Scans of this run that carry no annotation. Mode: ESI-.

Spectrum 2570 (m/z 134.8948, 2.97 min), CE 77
65.0147  71
66.0102  43
92.0256  402
99.9258  158
134.8945  999

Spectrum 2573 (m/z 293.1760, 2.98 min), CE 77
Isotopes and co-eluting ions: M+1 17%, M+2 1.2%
71.0140  42
96.9612  28
192.1162  71
193.1599  38
220.1470  540
221.1550  999
221.1824  49
236.1056  539
265.1106  26
274.8810  61
275.1537  25
293.1776  34

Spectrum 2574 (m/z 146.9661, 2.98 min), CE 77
45.9935  42
55.1649  13
59.3821  12
61.9885  999
73.3638  12
85.3826  13
94.5652  12

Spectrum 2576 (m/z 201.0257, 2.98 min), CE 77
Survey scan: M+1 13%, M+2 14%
59.0139  999
62.9412  66
101.0471  81
148.9498  75
201.0281  83

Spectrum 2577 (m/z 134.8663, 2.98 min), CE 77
65.0147  30
92.0257  119
92.8987  17
94.8799  16
99.9262  45
108.9754  18
134.8656  999

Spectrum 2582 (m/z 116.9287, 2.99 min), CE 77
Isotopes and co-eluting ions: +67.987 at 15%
71.0504  62
73.0300  53
99.9258  288
116.9287  999

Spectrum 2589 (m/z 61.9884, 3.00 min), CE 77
45.9935  70
61.9885  999

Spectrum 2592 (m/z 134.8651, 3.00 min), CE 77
40.0574  14
92.0255  95
99.9261  43
134.8657  999

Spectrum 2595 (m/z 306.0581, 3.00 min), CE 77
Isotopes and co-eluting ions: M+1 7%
61.9886  999
96.1659  539
228.6322  612

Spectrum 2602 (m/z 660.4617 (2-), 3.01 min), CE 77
144.0368  46
162.3430  53
169.2017  48
175.6994  59
218.1864  48
225.1877  133
226.7418  46
227.2029  388
246.3444  50
253.1868  93
253.2176  999
356.0168  50
915.8812  55

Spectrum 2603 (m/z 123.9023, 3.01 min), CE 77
41.6665  88
83.3009  73
94.7642  79
99.2683  95
123.9025  999

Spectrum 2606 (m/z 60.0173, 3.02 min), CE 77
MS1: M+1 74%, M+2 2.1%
60.0173  999

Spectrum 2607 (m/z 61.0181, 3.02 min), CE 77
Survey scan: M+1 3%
61.0182  999

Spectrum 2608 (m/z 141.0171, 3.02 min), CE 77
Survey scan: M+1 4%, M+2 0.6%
45.0550  10
59.0139  999

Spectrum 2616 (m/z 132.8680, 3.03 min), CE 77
40.4596  17
57.1893  15
76.8034  17
110.3261  19
111.5429  17
132.8681  999

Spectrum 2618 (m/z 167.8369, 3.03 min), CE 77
49.8347  49
50.2004  49
55.1971  58
63.4921  47
124.3858  52
132.8682  999
167.8373  114

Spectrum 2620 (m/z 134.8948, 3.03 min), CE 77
92.0256  255
99.9260  148
134.8946  999

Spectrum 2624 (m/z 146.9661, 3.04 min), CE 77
42.7427  12
45.9936  38
46.3073  12
57.0964  13
61.9884  999

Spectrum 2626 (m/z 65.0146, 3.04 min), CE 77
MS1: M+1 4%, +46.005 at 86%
64.0068  46
65.0146  999

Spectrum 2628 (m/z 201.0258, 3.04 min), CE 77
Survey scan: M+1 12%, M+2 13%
59.0139  999
106.5540  77
106.6996  75
148.6553  85

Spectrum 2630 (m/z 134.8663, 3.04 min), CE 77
65.0146  18
66.0174  16
92.0255  70
95.9516  20
99.9260  32
117.8984  17
134.8657  999

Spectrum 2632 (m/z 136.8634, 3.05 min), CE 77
45.0665  31
45.9740  33
55.8937  32
57.0307  35
105.9726  34
136.8631  999

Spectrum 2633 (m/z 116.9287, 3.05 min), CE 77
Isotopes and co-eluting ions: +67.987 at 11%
59.0029  57
71.0504  124
73.0296  58
99.9260  445
116.9288  999

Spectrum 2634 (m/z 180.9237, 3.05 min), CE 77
53.0492  140
83.0253  999
92.9772  163
112.9225  142
180.9236  252

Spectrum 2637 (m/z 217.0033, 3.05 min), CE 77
52.6339  190
56.7607  216
59.0139  999
74.4830  181
174.9925  230
181.4317  221
183.5364  174
205.5759  187

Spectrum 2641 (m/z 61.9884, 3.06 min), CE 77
45.9935  66
61.9885  999

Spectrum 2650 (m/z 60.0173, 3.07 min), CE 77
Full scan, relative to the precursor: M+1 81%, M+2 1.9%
59.0140  5
60.0173  999

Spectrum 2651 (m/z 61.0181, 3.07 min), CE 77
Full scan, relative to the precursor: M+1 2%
61.0182  999

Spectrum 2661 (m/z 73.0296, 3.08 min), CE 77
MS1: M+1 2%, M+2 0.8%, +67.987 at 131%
52.5597  19
73.0297  999

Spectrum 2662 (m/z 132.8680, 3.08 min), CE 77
46.8811  15
53.7018  15
106.0104  18
107.5808  18
112.8604  18
132.8681  999

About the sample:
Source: Escherichia coli
Mass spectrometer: Thermo Orbitrap Exploris 240
Preparation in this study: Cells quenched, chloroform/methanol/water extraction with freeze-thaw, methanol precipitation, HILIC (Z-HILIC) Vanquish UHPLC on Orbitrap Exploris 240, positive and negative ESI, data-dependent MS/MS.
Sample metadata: time: 0 h; strain: clinical isolate; dose: 4x MIC; material: bacterial cell pellet
Project: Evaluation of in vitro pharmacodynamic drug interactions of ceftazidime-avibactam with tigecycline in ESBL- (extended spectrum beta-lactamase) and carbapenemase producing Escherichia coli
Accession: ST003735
